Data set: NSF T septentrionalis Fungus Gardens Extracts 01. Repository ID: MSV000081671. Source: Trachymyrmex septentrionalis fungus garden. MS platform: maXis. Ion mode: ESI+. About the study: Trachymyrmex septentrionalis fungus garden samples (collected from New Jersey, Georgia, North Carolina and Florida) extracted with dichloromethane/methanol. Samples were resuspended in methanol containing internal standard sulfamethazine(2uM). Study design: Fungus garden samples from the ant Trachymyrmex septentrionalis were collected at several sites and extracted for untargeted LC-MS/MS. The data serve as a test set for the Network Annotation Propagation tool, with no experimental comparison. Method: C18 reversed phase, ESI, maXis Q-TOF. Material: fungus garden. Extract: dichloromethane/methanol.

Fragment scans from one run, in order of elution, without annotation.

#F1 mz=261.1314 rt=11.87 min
- abundant [25-100%]: 261.130
- less abundant [5-25%]: 183.091 187.058 245.152

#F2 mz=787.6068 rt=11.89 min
- abundant [25-100%]: 787.603
- low abundance [0-5%]: 269.132 307.279 308.267 309.277 310.271 359.163 362.341 479.222 617.384 619.392 683.425 727.478 733.700 746.223 774.550 784.551 785.613

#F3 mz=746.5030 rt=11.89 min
- abundant [25-100%]: 195.004 551.501 552.510 742.499 743.508
- less abundant [5-25%]: 196.006 308.192 327.284 419.227 433.228 573.487 574.481 686.437 732.471 744.509 746.502
- low abundance [0-5%]: 184.073 456.305

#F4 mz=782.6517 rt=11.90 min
- abundant [25-100%]: 307.264 309.279
- less abundant [5-25%]: 308.268 310.282 719.504 719.537 720.525 741.499 742.497
- low abundance [0-5%]: 298.009 405.129 453.221 483.261 593.371 647.411 721.532 727.517 729.613

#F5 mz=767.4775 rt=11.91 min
- abundant [25-100%]: 198.976 767.480
- less abundant [5-25%]: 216.985 311.294 548.319 577.517 578.532 580.381 763.591
- low abundance [0-5%]: 201.041 215.040 251.044 293.179 313.228 338.325 607.372 765.476 765.640

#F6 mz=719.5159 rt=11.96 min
- abundant [25-100%]: 195.003 523.472 593.374 717.559 719.514
- less abundant [5-25%]: 327.078 401.206 453.223 454.231 467.237 524.478 545.453 579.364 580.372 594.375 595.386 705.502 717.482

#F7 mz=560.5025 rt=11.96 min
- abundant [25-100%]: 560.506
- less abundant [5-25%]: 234.147 257.002 301.056 309.297 440.394 541.038 544.492 557.450 558.433 558.500 558.540

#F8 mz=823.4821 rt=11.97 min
- abundant [25-100%]: 823.483
- less abundant [5-25%]: 307.258 309.280 753.474 765.465 767.481 768.474 819.645 820.651
- low abundance [0-5%]: 311.295 391.141 418.246 482.293 538.781 686.434 721.534 726.983 802.505

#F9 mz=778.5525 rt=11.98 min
- abundant [25-100%]: 307.260 309.278 355.061 579.364 593.378 719.512 720.522 721.516
- less abundant [5-25%]: 285.008 311.292 510.339 580.365 594.375 654.620 720.597 721.469 737.506 741.518

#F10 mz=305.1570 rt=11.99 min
- abundant [25-100%]: 305.157
- less abundant [5-25%]: 176.857 237.118 240.966 244.203 303.251
- low abundance [0-5%]: 248.113

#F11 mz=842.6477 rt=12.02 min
- abundant [25-100%]: 842.647
- less abundant [5-25%]: 246.146 720.521 840.630
- low abundance [0-5%]: 191.140 281.097 285.009 290.154 351.217 433.162 453.216 570.308 579.358 719.494 721.515 728.499 731.526 837.274

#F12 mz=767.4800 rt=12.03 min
- abundant [25-100%]: 198.976 767.475
- less abundant [5-25%]: 475.245 765.473 765.651
- low abundance [0-5%]: 216.986 222.188 247.203 327.292 358.214 371.248 423.189 437.315 451.202 497.222 577.514 719.506 764.985

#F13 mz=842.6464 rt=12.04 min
- abundant [25-100%]: 842.649
- less abundant [5-25%]: 730.514 840.651
- low abundance [0-5%]: 274.145 291.143 410.367 411.188 423.184 479.335 593.360 650.511 705.424 719.512 720.512 731.510 742.540 755.401 822.186

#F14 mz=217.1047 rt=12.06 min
- abundant [25-100%]: 217.104
- less abundant [5-25%]: 174.103 176.082 189.130 200.092

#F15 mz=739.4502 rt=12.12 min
- abundant [25-100%]: 198.975 551.503 739.449
- less abundant [5-25%]: 475.245 497.223 549.487 552.508
- low abundance [0-5%]: 195.001 216.983 287.192 299.259 313.278 327.289 423.186 553.512 564.534 565.537 736.482

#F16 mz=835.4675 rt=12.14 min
- abundant [25-100%]: 767.484 768.484
- less abundant [5-25%]: 198.973 226.953 362.925 765.461 765.513 769.483 779.496
- low abundance [0-5%]: 430.925 497.222 523.469 524.483 551.495 632.798 766.477 788.363 808.010

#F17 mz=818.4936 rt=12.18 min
- abundant [25-100%]: 523.471 524.476
- less abundant [5-25%]: 299.263
- low abundance [0-5%]: 225.228 309.018 525.483 551.521

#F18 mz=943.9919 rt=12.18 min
- abundant [25-100%]: 664.620 682.639 683.630 943.990
- less abundant [5-25%]: 280.914 300.311 313.988 326.280 340.297 456.041 527.108 577.523 597.498 647.614 665.617 674.974 684.629 884.427

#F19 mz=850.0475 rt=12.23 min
- abundant [25-100%]: 807.998
- less abundant [5-25%]: 299.260 523.473 809.002
- low abundance [0-5%]: 263.850 300.257 301.267 383.049 545.212 567.142 587.989 588.817 656.957 666.940 678.097 721.896 809.990 839.351

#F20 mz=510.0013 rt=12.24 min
- abundant [25-100%]: 178.891 202.107 214.920 253.974 303.094 311.971 363.148 378.773 392.392 395.487 422.768 424.479 432.476 435.253 436.138 451.485 459.138 473.757

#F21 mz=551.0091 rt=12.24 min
- abundant [25-100%]: 315.004 329.794 350.797 394.468 421.496 427.888 431.501 433.739 442.483 452.735 461.454 463.731 472.103 472.979 497.465 507.763 538.482 545.963

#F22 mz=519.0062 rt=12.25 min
- abundant [25-100%]: 232.925 377.969 386.476 390.867 395.481 424.475 442.487 451.481 480.494 480.980
- less abundant [5-25%]: 182.040 265.979 311.967 312.963 327.988 424.975 455.274 498.482

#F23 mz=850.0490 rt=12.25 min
- abundant [25-100%]: 808.000 808.999
- less abundant [5-25%]: 299.257 523.479
- low abundance [0-5%]: 188.927 208.215 248.900 300.258 359.107 512.859 561.140 594.098 665.210 675.979 698.949 713.012 810.006 810.045

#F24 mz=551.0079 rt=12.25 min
- abundant [25-100%]: 227.044 363.998 365.971 367.443 403.828 415.760 416.223 442.977 443.287 462.981 471.145 472.483 475.769 488.463 498.477 499.731 507.504 545.965

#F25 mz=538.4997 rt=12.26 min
- abundant [25-100%]: 186.924 228.061 313.815 322.846 347.062 379.047 380.991 410.775 447.757 451.491 453.949 460.995 465.307 468.862 480.487 492.477 494.703 507.497

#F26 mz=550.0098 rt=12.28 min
- abundant [25-100%]: 160.084 208.968 271.009 303.335 310.780 336.904 361.153 418.217 422.752 424.279 454.699 459.183 486.826 510.110 511.234 523.874 523.950 545.956

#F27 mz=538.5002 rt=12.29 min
- abundant [25-100%]: 214.925 232.927 246.281 308.830 309.212 338.294 340.288 344.839 395.488 421.502 424.473 444.214 448.375 460.236 484.204 498.482 509.985 521.036

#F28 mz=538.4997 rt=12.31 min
- abundant [25-100%]: 299.249 341.141 375.080 376.901 395.482 396.783 420.782 422.694 423.706 424.478 442.489 447.163 451.417 451.491 455.762 473.100 480.482 489.282

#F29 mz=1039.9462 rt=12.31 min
- abundant [25-100%]: 977.937 995.945 996.939 1021.928 1039.949
- less abundant [5-25%]: 268.946 516.651 739.026 813.916 879.449 922.011 964.672 994.933 1011.945 1019.936 1022.017 1022.315 1022.938

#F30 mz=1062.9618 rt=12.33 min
- abundant [25-100%]: 977.947 995.958 1021.927 1039.943
- less abundant [5-25%]: 300.904 780.569 805.940 810.973 820.185 897.991 902.006 922.028 1005.951 1019.941 1022.928 1037.939 1040.938 1059.883

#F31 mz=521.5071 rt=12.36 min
- abundant [25-100%]: 368.969 395.483 424.477 433.477 442.482 451.497 480.477
- less abundant [5-25%]: 341.984 357.237 370.977 372.303 404.491 407.088 419.770 453.947 458.520 489.483 498.491

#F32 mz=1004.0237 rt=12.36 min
- abundant [25-100%]: 943.994
- less abundant [5-25%]: 294.862 317.056 403.753 417.269 494.237 510.517 517.960 518.459 656.840 717.551 798.052 811.918 888.743 922.014 929.678 944.458 944.993

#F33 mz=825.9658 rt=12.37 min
- abundant [25-100%]: 825.969
- less abundant [5-25%]: 205.025 254.877 266.909 299.107 553.376 557.629 559.448 587.123 616.861 643.214 647.137 671.486 693.933 713.062 726.912 731.802 821.986

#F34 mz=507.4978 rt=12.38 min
- abundant [25-100%]: 250.942 302.017 333.172 350.934 355.203 360.824 376.969 377.976 380.409 381.113 386.988 395.775 422.397 424.481 433.492 433.939 442.486 454.930

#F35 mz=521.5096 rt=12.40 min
- abundant [25-100%]: 338.333 386.983 395.479 424.474 424.970 438.415 442.484 451.490 498.490
- less abundant [5-25%]: 277.065 343.811 405.713 422.330 423.996 433.237 454.725 473.920 489.913

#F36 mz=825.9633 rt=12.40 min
- abundant [25-100%]: 825.969
- less abundant [5-25%]: 222.943 260.935 358.883 511.147 520.779 525.744 542.752 581.935 604.638 628.598 645.802 661.902 663.748 683.143 693.962 709.806 822.003

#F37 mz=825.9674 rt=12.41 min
- abundant [25-100%]: 825.969
- less abundant [5-25%]: 319.925 326.821 659.692 704.695 822.015 823.019
- low abundance [0-5%]: 268.945 271.946 353.959 415.172 505.674 531.169 613.570 623.064 667.894 711.578 718.011

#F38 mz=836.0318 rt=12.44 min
- abundant [25-100%]: 807.994
- less abundant [5-25%]: 227.013 315.923 342.939 356.071 376.912 401.919 465.866 508.273 560.739 587.210 591.662 602.316 604.445 679.213 767.018 778.565 808.114

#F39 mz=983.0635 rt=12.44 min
- abundant [25-100%]: 922.007 923.018
- less abundant [5-25%]: 228.036 281.048 385.924 456.358 541.690 574.953 669.210 704.518 727.355 754.666 775.821 803.257 809.210 814.641 824.341 969.467

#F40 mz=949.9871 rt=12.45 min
- abundant [25-100%]: 922.009
- less abundant [5-25%]: 209.117 299.101 445.344 478.788 507.501 621.805 642.718 668.698 780.112 828.464 879.609 940.971 941.488 944.975 946.026 946.062 946.981

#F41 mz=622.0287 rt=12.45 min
- abundant [25-100%]: 622.022
- less abundant [5-25%]: 269.931 271.085 311.698 322.764 362.067 369.024 376.722 393.962 416.959 438.775 440.872 462.828 476.203 540.003 542.025 583.000 587.061

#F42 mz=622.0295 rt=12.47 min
- abundant [25-100%]: 622.024
- less abundant [5-25%]: 327.828 343.205 349.828 354.827 393.965 415.987 425.092 426.310 431.924 443.259 476.017 478.012 479.001 494.752 539.999 540.074 613.118

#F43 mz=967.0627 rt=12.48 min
- abundant [25-100%]: 922.016
- less abundant [5-25%]: 363.963 379.440 384.811 407.044 412.374 433.000 443.787 455.958 464.518 487.446 677.975 735.827 743.635 792.020 810.274 902.032 923.002

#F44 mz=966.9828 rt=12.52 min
- abundant [25-100%]: 922.011 923.008 949.977
- less abundant [5-25%]: 370.903 438.396 459.858 482.922 511.107 643.615 758.708 788.634 798.695 823.258 863.598 904.664 905.996 949.489 950.466

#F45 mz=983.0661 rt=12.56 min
- abundant [25-100%]: 922.003
- less abundant [5-25%]: 400.913 491.368 562.894 617.881 664.689 688.054 719.601 763.704 779.642 812.881 871.096 922.114 923.011 924.221 943.979 962.500
- low abundance [0-5%]: 848.831

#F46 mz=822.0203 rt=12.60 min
- abundant [25-100%]: 479.277 526.968 585.014 595.872 652.748 822.021
- less abundant [5-25%]: 415.041 448.962 475.207 497.827 508.126 589.528 601.133 648.647 650.743 743.896

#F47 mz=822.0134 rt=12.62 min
- abundant [25-100%]: 370.146 523.961 690.025 693.960 822.020
- less abundant [5-25%]: 406.013 451.870 457.781 516.886 520.768 541.868 580.791 581.717 596.873 638.701 724.638 783.080

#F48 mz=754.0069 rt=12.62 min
- abundant [25-100%]: 708.021 711.967 713.954
- less abundant [5-25%]: 282.057 317.067 367.033 382.932 421.253 423.110 430.920 463.840 469.319 559.920 592.761 593.960 612.642 622.878 650.598

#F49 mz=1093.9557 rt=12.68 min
- abundant [25-100%]: 1011.892 1011.941 1029.932 1031.897 1047.919
- less abundant [5-25%]: 441.423 637.127 766.593 770.765 783.505 789.989 851.634 862.557 937.005 1013.902 1030.892 1048.952 1049.925

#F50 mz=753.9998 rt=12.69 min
- abundant [25-100%]: 711.957 713.949
- less abundant [5-25%]: 318.799 379.869 404.934 442.858 451.942 456.937 490.878 494.984 499.778 559.940 561.091 563.957 584.798 600.932 616.868 712.957

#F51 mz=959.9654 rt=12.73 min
- abundant [25-100%]: 957.990
- less abundant [5-25%]: 221.119 419.399 435.360 507.494 508.010 553.785 704.865 764.818 767.539 789.983 841.038 897.888 901.992 903.004 922.000 950.001 958.233

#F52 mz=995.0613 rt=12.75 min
- abundant [25-100%]: 922.007 923.032
- less abundant [5-25%]: 345.915 504.437 565.828 568.744 636.829 660.682 668.863 744.941 762.847 767.447 776.643 781.754 839.965 870.899 922.065 924.034

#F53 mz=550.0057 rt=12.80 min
- abundant [25-100%]: 166.941 268.923 275.066 307.900 315.107 354.916 370.872 392.976 396.470 402.806 413.257 429.005 443.983 458.797 472.482 476.843 546.958

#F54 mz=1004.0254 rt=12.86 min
- abundant [25-100%]: 922.014 943.992
- less abundant [5-25%]: 381.459 398.908 422.325 452.072 473.391 540.874 638.694 671.966 731.150 842.717 854.948 856.798 881.979 944.993 945.995 992.938

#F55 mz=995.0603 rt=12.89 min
- abundant [25-100%]: 922.013 922.065
- less abundant [5-25%]: 482.973 519.511 541.526 552.979 641.382 681.843 697.782 708.431 723.976 754.687 762.777 789.004 791.604 847.687 923.018 967.983

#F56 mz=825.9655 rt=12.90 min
- abundant [25-100%]: 825.971
- less abundant [5-25%]: 822.010
- low abundance [0-5%]: 380.838 422.055 466.891 490.880 503.690 523.860 537.989 558.765 578.828 581.945 602.923 654.745 671.781 693.931 746.746 823.010

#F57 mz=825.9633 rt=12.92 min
- abundant [25-100%]: 825.971
- less abundant [5-25%]: 294.209 456.869 525.805 602.753 632.824 636.666 658.973 694.010 822.030
- low abundance [0-5%]: 465.753 508.883 536.821 558.771 563.754 710.617 728.692 739.389

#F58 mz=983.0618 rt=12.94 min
- abundant [25-100%]: 922.010 922.999
- less abundant [5-25%]: 341.011 390.353 512.904 614.852 669.314 697.812 750.692 789.989 790.033 795.725 806.778 852.821 882.722 922.125 944.005 958.367

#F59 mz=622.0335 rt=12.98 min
- abundant [25-100%]: 622.029
- less abundant [5-25%]: 198.901 204.982 229.109 248.990 272.936 337.103 350.984 376.968 384.979 433.878 439.851 465.923 476.005 483.719 489.959 539.995 558.011

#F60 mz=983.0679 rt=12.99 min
- abundant [25-100%]: 922.012
- less abundant [5-25%]: 251.132 269.135 299.060 341.392 380.960 429.086 461.345 710.656 727.374 736.937 753.878 768.707 840.767 903.153 923.015 943.995 944.409

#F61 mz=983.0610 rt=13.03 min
- abundant [25-100%]: 922.009
- less abundant [5-25%]: 549.899 658.788 681.393 690.366 772.926 778.061 788.855 789.971 813.192 818.292 866.738 867.715 922.181 923.039 938.913 944.007
- low abundance [0-5%]: 519.977

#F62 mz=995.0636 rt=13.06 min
- abundant [25-100%]: 922.018
- less abundant [5-25%]: 391.406 426.872 441.063 480.487 487.866 531.517 561.007 620.770 623.003 660.782 674.803 689.960 706.780 775.559 810.106 910.393 925.005

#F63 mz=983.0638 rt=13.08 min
- abundant [25-100%]: 922.005
- less abundant [5-25%]: 264.925 356.068 376.818 429.886 509.998 561.986 689.101 691.859 715.747 753.771 790.016 799.118 843.935 922.907 923.030 943.887 943.995

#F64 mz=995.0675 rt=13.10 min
- abundant [25-100%]: 922.012 923.004
- less abundant [5-25%]: 299.128 423.371 505.429 507.139 654.747 656.702 732.678 752.730 782.589 788.927 808.781 825.225 889.617 925.096 945.891 984.957

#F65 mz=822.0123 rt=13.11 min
- abundant [25-100%]: 494.872 524.764 564.912 627.579 649.745 744.117 822.019
- less abundant [5-25%]: 273.007 499.724 543.447 550.848 581.929 602.852 608.889 613.568 658.591 673.013 791.014

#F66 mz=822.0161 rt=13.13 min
- abundant [25-100%]: 822.019
- less abundant [5-25%]: 494.961 500.025 564.774 596.948 599.857 605.144 618.074 634.868 638.898 646.870 669.748 684.963 688.611 689.982 706.732 711.730 718.960

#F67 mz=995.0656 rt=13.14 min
- abundant [25-100%]: 922.003 923.022
- less abundant [5-25%]: 277.045 387.992 472.991 533.525 742.762 753.717 771.149 781.667 796.742 801.945 824.614 836.620 913.908 922.094 923.995 979.992

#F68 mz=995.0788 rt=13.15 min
- abundant [25-100%]: 922.021 923.026
- less abundant [5-25%]: 280.048 426.976 476.891 635.691 649.984 665.765 702.693 709.704 714.490 765.842 782.664 793.142 824.640 921.700 922.335 955.941

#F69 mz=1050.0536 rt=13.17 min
- abundant [25-100%]: 922.013 1005.966 1029.908
- less abundant [5-25%]: 392.893 411.954 455.510 509.931 708.665 775.221 825.620 901.026 923.019 997.940 1013.906 1030.894 1031.905 1047.926 1048.005

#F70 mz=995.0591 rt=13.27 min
- abundant [25-100%]: 922.013
- less abundant [5-25%]: 391.791 404.968 463.857 471.508 471.937 504.934 524.920 593.157 647.220 696.705 722.734 740.663 773.917 820.771 843.613 923.015 924.068

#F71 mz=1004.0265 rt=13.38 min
- abundant [25-100%]: 943.994 944.985
- less abundant [5-25%]: 443.039 458.309 562.840 653.179 715.159 754.987 784.182 789.518 800.025 811.791 830.008 839.944 901.983 922.014 922.307 927.992

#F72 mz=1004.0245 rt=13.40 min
- abundant [25-100%]: 943.990
- less abundant [5-25%]: 368.990 400.846 425.502 451.924 754.949 769.772 776.495 805.052 835.906 873.453 889.722 922.022 945.009
- low abundance [0-5%]: 436.413 626.771 688.657 804.624

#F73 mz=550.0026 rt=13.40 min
- abundant [25-100%]: 225.079 246.047 274.947 286.892 302.874 338.937 406.808 408.918 453.946 491.253 547.339
- less abundant [5-25%]: 426.096

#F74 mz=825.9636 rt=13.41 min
- abundant [25-100%]: 825.962
- less abundant [5-25%]: 288.042 365.838 419.212 482.888 507.129 519.070 528.743 553.152 676.817 701.823 822.005 823.021
- low abundance [0-5%]: 630.890 648.748 655.692 688.771 693.945
